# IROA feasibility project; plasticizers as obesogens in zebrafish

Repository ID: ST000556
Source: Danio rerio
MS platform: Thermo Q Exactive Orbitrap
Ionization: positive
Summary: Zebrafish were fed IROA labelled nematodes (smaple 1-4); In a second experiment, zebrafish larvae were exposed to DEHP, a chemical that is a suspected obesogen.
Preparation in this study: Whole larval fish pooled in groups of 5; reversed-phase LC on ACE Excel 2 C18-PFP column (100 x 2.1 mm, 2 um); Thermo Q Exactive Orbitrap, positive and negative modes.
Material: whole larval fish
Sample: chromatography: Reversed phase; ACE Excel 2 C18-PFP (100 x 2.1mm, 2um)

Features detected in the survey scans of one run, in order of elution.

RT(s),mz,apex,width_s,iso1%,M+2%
9,114.971,5.9e4,21,-,-
9,101.059,7.9e4,19,-,-
10,186.956,1.7e5,17,-,-
10,113.060,3.8e4,29,-,-
11,94.005,2.5e5,17,3,34
11,113.034,6.7e4,30,-,-
11,163.964,4.6e4,29,-,-
12,85.028,3.7e4,29,-,-
12,148.039,7.0e4,29,-,-
12,107.049,3.7e4,22,-,-
13,88.039,1.1e5,23,9,-
13,115.075,7.7e4,24,-,-
14,102.055,8.9e4,32,-,-
14,100.039,1.2e5,33,-,-
15,90.976,1.2e5,33,-,-
15,152.947,5.2e4,30,-,-
15,104.034,4.5e4,30,-,-
16,119.081,1.6e5,25,-,-
16,127.967,6.7e4,25,-,-
19,177.980,6.2e4,24,-,-
20,79.520,6.6e4,15,-,-
21,160.973,4.6e4,24,-,-
21,129.963,3.9e4,26,-,-
25,120.077,8.2e4,26,-,-
26,157.973,9.5e4,25,-,-
31,130.017,4.0e4,19,-,-
32,141.978,8.6e4,27,-,-
33,98.984,2.2e5,30,-,-
33,121.072,4.0e4,27,-,-
33,198.001,1.8e5,2,-,-
33,199.029,8.5e4,3,-,-
33,166.029,8.4e4,2,-,-
33,167.977,6.5e4,25,-,-
33,124.019,5.7e4,2,-,-
33,116.966,5.7e4,21,-,-
33,97.008,3.0e5,3,-,-
33,138.034,1.3e5,2,-,-
33,152.997,1.3e5,2,-,-
33,174.984,1.2e5,2,-,-
33,201.992,8.1e4,2,-,-
33,116.976,8.0e4,2,-,-
33,171.034,6.4e4,2,-,-
33,119.040,5.2e4,2,-,-
33,149.013,4.6e4,2,-,-
33,222.960,4.4e4,1,-,-
33,147.035,3.6e4,1,-,-
34,161.049,1.5e5,2,-,-
34,106.008,9.1e4,2,-,-
34,184.969,8.2e4,3,-,-
34,88.981,7.1e4,2,-,-
34,134.986,2.5e5,2,-,-
34,207.985,1.1e5,4,-,-
34,193.989,7.0e4,31,-,-
34,134.003,6.3e4,3,-,-
34,89.035,1.6e5,40,-,-
34,119.001,1.3e5,4,-,-
34,70.979,6.9e4,1,-,-
34,224.955,6.5e4,2,-,-
34,113.528,4.3e4,3,-,-
35,215.993,2.4e5,2,12,-
35,74.531,1.3e5,1,-,-
35,138.986,8.3e4,23,-,-
35,104.523,8.2e4,2,-,-
35,260.010,6.7e4,2,-,-
35,262.007,4.3e4,1,-,-
35,195.025,1.7e5,3,-,-
35,208.954,1.4e5,2,-,-
35,93.016,1.4e5,2,-,-
35,80.016,1.4e5,3,-,-
35,93.024,1.3e5,1,-,-
35,203.034,1.1e5,3,-,-
35,118.035,1.1e5,3,-,-
35,123.014,9.0e4,2,-,-
35,170.961,8.5e4,2,-,-
35,163.045,7.7e4,3,-,-
35,103.526,6.9e4,1,-,-
35,116.002,6.7e4,2,-,-
35,274.949,6.5e4,1,-,-
35,98.035,5.0e4,1,-,-
35,133.994,4.1e4,1,-,-
35,97.029,3.0e5,4,-,-
35,127.002,2.9e5,2,-,-
35,71.029,2.3e5,2,-,-
35,231.970,2.1e5,2,-,-
35,84.011,1.9e5,3,-,-
35,151.994,1.8e5,2,-,-
35,86.026,1.5e5,1,-,-
35,147.025,1.5e5,3,-,-
35,172.009,1.3e5,3,-,-
35,92.043,1.3e5,2,-,-
35,133.976,1.2e5,2,-,-
35,130.997,1.2e5,2,-,-
35,170.040,1.1e5,3,-,-
35,80.034,1.1e5,1,-,-
35,149.023,1.1e5,4,-,-
35,179.990,1.0e5,3,-,-
35,265.929,1.0e5,2,-,-
35,192.939,9.6e4,2,-,-
35,124.978,9.1e4,1,-,-
35,219.985,8.7e4,2,-,-
35,70.511,8.0e4,1,-,-
35,187.056,7.8e4,2,-,-
35,250.937,7.8e4,2,-,-
35,208.989,7.3e4,2,-,-
35,224.989,6.6e4,2,-,-
35,97.526,6.5e4,1,-,-
35,170.029,6.2e4,1,-,-
35,138.511,3.7e4,2,-,-
35,71.530,3.6e4,2,-,-
35,147.989,2.9e5,2,-,-
35,84.038,2.9e5,1,-,-
35,95.044,2.7e5,2,-,-
35,97.991,2.6e5,3,-,-
35,234.961,2.5e5,2,-,-
35,133.983,2.3e5,2,-,-
35,94.545,2.1e5,2,-,-
35,105.963,2.1e5,2,-,-
35,90.020,1.9e5,3,-,-
35,139.963,1.9e5,29,-,-
35,124.500,1.8e5,2,-,-
35,217.989,1.6e5,2,-,-
35,94.521,1.6e5,3,-,-
35,200.973,1.5e5,2,-,-
35,155.030,1.5e5,2,-,-
35,173.030,1.4e5,3,-,-
35,79.516,1.4e5,2,-,-
35,123.483,1.4e5,2,-,-
35,220.981,1.3e5,1,-,-
35,281.943,1.3e5,2,-,-
35,100.529,1.2e5,3,-,-
35,92.024,1.2e5,1,-,-
35,171.006,1.2e5,2,-,-
35,238.883,1.1e5,2,-,-
35,271.916,1.1e5,2,-,-
35,256.895,1.0e5,2,-,-
35,265.014,1.0e5,2,-,-
35,115.494,1.0e5,2,-,-
35,182.902,9.8e4,2,-,-
35,70.980,9.7e4,1,-,-
35,283.905,9.3e4,2,-,-
35,141.006,8.9e4,3,-,-
35,240.880,8.4e4,1,-,-
35,267.927,7.7e4,2,-,-
35,80.988,7.6e4,3,-,-
35,235.962,7.3e4,1,-,-
35,163.003,7.3e4,1,-,-
35,117.990,7.1e4,2,-,-
35,117.997,7.0e4,1,-,-
35,218.910,6.9e4,2,-,-
35,71.011,6.9e4,2,-,-
35,158.972,5.9e4,2,-,-
35,197.040,3.7e4,3,-,-
35,297.920,3.6e4,2,-,-
35,108.536,2.5e5,3,-,-
35,142.035,2.4e5,2,-,-
35,223.989,2.4e5,2,-,-
35,88.521,2.4e5,3,-,-
35,114.987,2.4e5,2,-,-
35,72.009,2.3e5,2,-,-
35,74.032,2.2e5,1,-,-
35,279.910,2.2e5,2,-,-
35,140.002,1.8e5,2,-,-
35,147.516,1.8e5,2,-,-
35,88.953,1.7e5,2,-,-
35,273.954,1.6e5,2,-,-
35,146.974,1.5e5,1,-,-
35,139.527,1.4e5,2,-,-
35,190.002,1.4e5,2,-,-
35,107.960,1.3e5,2,-,-
35,210.950,1.3e5,2,-,-
35,126.998,1.3e5,2,-,-
35,146.508,1.2e5,2,-,-
35,132.489,1.2e5,2,-,-
35,137.007,1.2e5,2,-,-
35,263.933,1.2e5,2,-,-
35,281.907,1.2e5,2,-,-
35,126.983,1.1e5,2,-,-
35,106.539,1.1e5,3,-,-
35,104.030,1.1e5,2,-,-
35,165.051,1.0e5,2,-,-
35,283.939,9.4e4,2,-,-
35,130.492,8.4e4,2,-,-
35,92.040,8.2e4,2,-,-
35,106.963,8.1e4,2,-,-
35,344.875,8.1e4,1,-,-
35,139.497,8.0e4,2,-,-
35,124.988,8.0e4,1,-,-
35,114.478,7.6e4,1,-,-
35,285.938,7.3e4,1,-,-
35,140.486,7.2e4,2,-,-
35,328.896,6.4e4,1,-,-
35,128.520,6.0e4,1,-,-
35,113.470,5.5e4,2,-,-
35,147.973,4.9e4,2,-,-
35,141.921,4.5e4,3,-,-
36,211.002,1.9e5,4,-,-
36,154.497,1.9e5,2,-,-
36,92.541,1.9e5,2,-,-
36,89.545,1.5e5,2,-,-
36,114.004,1.4e5,3,-,-
36,136.509,1.3e5,2,-,-
36,93.024,1.2e5,2,-,-
36,97.969,7.3e4,2,-,-
36,139.018,7.3e4,1,-,-
36,230.890,6.3e4,2,-,-
36,176.022,6.3e4,2,-,-
36,127.503,6.1e4,1,-,-
36,118.484,5.9e4,2,-,-
36,108.926,5.4e4,2,-,-
36,164.040,5.1e4,2,-,-
36,169.975,2.7e5,3,-,-
36,84.038,2.2e5,1,-,-
36,99.003,2.1e5,3,-,-
36,140.961,1.3e5,3,-,-
36,122.476,1.2e5,2,-,-
36,131.481,1.2e5,3,-,-
36,186.018,7.8e4,3,-,-
36,95.031,7.8e4,2,-,-
36,74.033,7.2e4,3,-,-
36,98.471,6.0e4,2,-,-
36,258.891,5.7e4,1,-,-
36,175.026,5.5e4,2,-,-
36,199.927,5.4e4,2,-,-
36,146.981,5.1e4,3,-,-
36,205.971,5.1e4,2,-,-
36,223.963,5.0e4,3,-,-
36,111.541,4.2e4,2,-,-
36,187.987,2.2e5,4,-,-
36,195.968,1.3e5,5,-,-
36,135.000,1.2e5,2,-,-
36,102.518,1.1e5,2,-,-
36,96.526,1.1e5,3,-,-
36,93.513,7.7e4,2,-,-
36,136.931,7.7e4,2,-,-
36,114.497,7.1e4,3,-,-
36,181.988,6.6e4,3,-,-
36,140.029,4.9e4,2,-,-
36,84.034,4.8e4,2,-,-
36,172.995,4.4e4,2,-,-
36,166.480,4.0e4,2,-,-
36,177.957,2.2e5,4,-,-
36,154.941,8.9e4,4,-,-
36,200.996,6.0e4,2,-,-
36,254.984,5.9e4,1,-,-
36,256.981,5.6e4,1,-,-
36,180.950,4.5e4,3,-,-
36,120.055,4.3e4,31,-,-
36,89.465,3.7e4,3,-,-
37,83.016,3.7e4,3,-,-
37,98.984,1.7e5,2,-,-
37,90.550,1.1e5,2,-,-
37,158.997,1.4e5,1,-,-
37,170.505,7.7e4,1,-,-
37,117.576,5.9e4,2,-,-
37,161.500,4.9e4,1,-,-
37,149.992,4.6e4,1,-,-
37,115.086,1.7e5,2,-,-
37,84.081,1.4e5,4,-,-
37,173.997,1.3e5,2,-,-
37,124.015,4.8e4,2,-,-
37,178.976,4.0e4,2,-,-
37,282.905,3.6e4,2,-,-
38,129.102,1.1e5,2,-,-
38,231.065,1.0e5,1,-,-
38,148.110,8.8e4,2,-,-
38,155.079,1.7e5,2,-,-
38,204.957,8.7e4,2,-,-
38,124.037,7.0e4,4,-,-
38,272.944,6.4e4,1,-,-
38,253.047,6.2e4,2,-,-
38,198.957,3.6e4,2,-,-
38,327.051,2.5e5,2,-,-
38,259.064,2.2e5,2,-,-
38,170.957,1.9e5,3,-,-
38,356.908,1.8e5,2,-,-
38,177.061,1.1e5,2,-,-
38,424.895,1.0e5,2,-,-
38,395.037,7.8e4,2,-,-
38,200.959,7.4e4,2,-,-
38,194.945,6.2e4,2,-,-
38,492.884,6.2e4,2,-,-
38,195.979,6.1e4,2,-,-
38,218.919,6.1e4,2,-,-
38,193.974,5.9e4,2,-,-
38,96.042,4.6e4,4,-,-
38,560.872,3.8e4,2,-,-
38,245.048,3.6e4,1,-,-
38,498.901,2.5e5,2,-,-
38,566.887,1.9e5,2,11,-
38,156.948,1.7e5,2,-,-
38,216.922,1.5e5,2,-,-
38,207.051,1.4e5,2,10,-
38,702.861,1.3e5,1,-,-
38,770.851,7.2e4,1,-,-
38,372.883,7.1e4,2,-,-
38,343.024,6.8e4,2,-,-
38,440.871,6.5e4,2,-,-
38,463.025,5.9e4,2,-,-
38,193.131,5.6e4,3,-,-
38,224.936,5.2e4,2,-,-
38,531.014,5.2e4,1,-,-
38,275.037,5.2e4,2,-,-
38,838.834,5.0e4,1,-,-
38,105.042,4.6e4,2,-,-
39,304.895,1.7e5,2,-,-
39,134.966,1.5e5,2,-,-
39,514.876,1.4e5,2,-,-
39,326.886,1.4e5,1,-,-
39,394.873,1.4e5,1,-,-
39,582.861,1.2e5,2,-,-
39,236.906,1.2e5,2,-,-
39,108.949,1.1e5,2,-,-
39,80.948,1.0e5,3,-,-
39,650.848,8.0e4,2,-,-
39,274.873,7.6e4,1,-,-
39,718.838,6.8e4,2,-,-
39,185.068,6.5e4,2,-,-
39,232.896,6.3e4,2,-,-
39,172.922,5.8e4,2,-,-
39,79.990,5.7e4,1,-,-
39,530.846,4.9e4,1,-,-
39,118.972,4.8e4,2,-,-
39,786.828,4.6e4,1,-,-
39,160.968,4.5e4,2,-,-
39,121.037,4.5e4,3,-,-
39,192.910,3.7e4,2,-,-
39,190.911,2.5e5,2,-,-
39,124.923,1.3e5,2,-,-
39,462.860,1.1e5,1,-,-
39,260.897,8.7e4,1,-,-
39,98.000,4.7e4,2,-,-
39,268.027,7.0e4,2,-,-
39,336.014,6.2e4,2,-,-
39,96.922,4.6e4,2,-,-
40,164.920,1.8e5,2,-,-
40,216.014,1.2e5,1,-,-
40,194.033,8.9e4,2,-,-
40,180.894,7.9e4,1,-,-
40,170.032,4.4e4,2,-,-
40,168.077,3.9e4,3,-,-
40,232.908,3.8e4,1,-,-
40,142.938,2.9e5,2,-,-
40,277.077,1.5e5,1,-,-
40,124.584,1.2e5,2,-,-
40,120.003,1.2e5,1,-,-
40,115.579,8.9e4,2,-,-
40,231.072,6.6e4,1,-,-
40,255.978,4.4e4,1,-,-
40,248.160,3.7e4,3,-,-
40,150.014,2.1e5,2,-,-
40,219.082,1.3e5,1,-,-
40,164.929,1.2e5,3,-,-
40,239.069,1.0e5,2,-,-
40,164.008,9.7e4,2,-,-
40,235.057,8.8e4,1,-,-
40,224.057,8.6e4,1,-,-
40,180.903,5.6e4,3,-,-
40,165.987,3.9e4,1,-,-
40,352.909,3.7e4,2,-,-
40,218.936,3.6e4,1,-,-
40,274.931,1.6e5,2,-,-
40,196.954,1.2e5,2,-,-
40,158.922,7.5e4,2,-,-
40,283.018,6.8e4,3,-,-
40,223.074,5.3e4,2,-,-
40,134.561,4.1e4,2,-,-
41,163.063,2.6e5,2,-,-
41,128.032,2.6e5,3,-,-
41,145.487,2.0e5,2,-,-
41,206.082,1.5e5,2,13,-
41,136.482,1.2e5,2,-,-
41,129.576,1.2e5,2,-,-
41,133.544,9.7e4,2,-,-
41,395.190,9.0e4,2,-,-
41,151.052,8.4e4,2,-,-
41,287.032,8.1e4,2,-,-
41,143.051,7.7e4,2,-,-
41,162.043,7.1e4,2,-,-
41,200.013,6.7e4,1,-,-
41,161.128,2.8e5,2,8,-
41,171.025,2.4e5,1,-,-
41,86.065,2.1e5,2,-,-
41,182.533,1.6e5,1,-,-
41,193.930,1.5e5,2,-,-
41,151.087,1.3e5,2,-,-
41,157.074,1.1e5,2,-,-
41,131.064,1.1e5,2,-,-
41,150.536,1.1e5,2,-,-
41,269.976,1.0e5,2,-,-
41,147.989,7.4e4,2,-,-
41,152.057,6.7e4,2,-,-
41,138.581,6.2e4,2,-,-
41,211.940,5.9e4,2,-,-
41,156.994,5.8e4,1,-,-
41,284.078,5.6e4,2,-,-
41,158.092,5.5e4,2,-,-
41,217.959,5.5e4,2,-,-
41,175.471,5.5e4,2,-,-
41,153.555,5.2e4,2,-,-
41,104.075,5.0e4,2,-,-
